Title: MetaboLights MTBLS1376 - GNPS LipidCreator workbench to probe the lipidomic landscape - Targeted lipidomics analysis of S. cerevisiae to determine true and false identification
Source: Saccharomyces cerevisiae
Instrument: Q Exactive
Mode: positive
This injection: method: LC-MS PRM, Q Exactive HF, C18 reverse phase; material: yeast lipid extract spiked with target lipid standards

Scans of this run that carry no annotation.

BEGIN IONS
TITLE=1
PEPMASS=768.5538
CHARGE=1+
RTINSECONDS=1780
57.956 32
100.041 33
183.164 41
184.794 33
211.937 999
332.870 35
360.290 32
376.848 400
391.077 31
394.859 123
474.825 402
516.599 32
521.548 36
543.799 31
END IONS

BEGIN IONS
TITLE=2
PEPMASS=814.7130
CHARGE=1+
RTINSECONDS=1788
69.002 727
70.910 757
70.933 622
70.974 999
70.994 676
96.035 625
153.116 652
173.107 647
380.199 698
470.212 766
END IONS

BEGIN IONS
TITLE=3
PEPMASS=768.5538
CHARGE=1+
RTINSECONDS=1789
62.947 61
109.087 61
191.125 65
230.935 63
302.346 66
307.915 62
376.849 999
394.860 122
398.092 64
474.826 647
553.866 72
712.923 94
752.787 62
END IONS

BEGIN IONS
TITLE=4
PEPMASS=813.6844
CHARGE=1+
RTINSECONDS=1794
138.074 40
191.078 37
211.926 170
211.938 999
214.078 35
217.084 36
224.849 38
362.199 37
375.190 38
437.938 40
593.684 37
END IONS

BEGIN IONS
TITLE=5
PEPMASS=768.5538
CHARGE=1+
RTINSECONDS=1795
146.832 62
200.761 64
201.765 54
310.179 63
357.363 61
376.848 999
394.859 352
474.827 760
575.059 65
635.188 67
712.758 165
END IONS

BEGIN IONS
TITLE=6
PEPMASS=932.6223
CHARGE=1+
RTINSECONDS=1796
195.802 54
197.158 42
211.930 999
211.943 432
211.950 61
215.087 45
227.754 50
333.268 55
341.866 55
529.081 53
540.772 80
546.260 61
638.747 211
772.848 54
END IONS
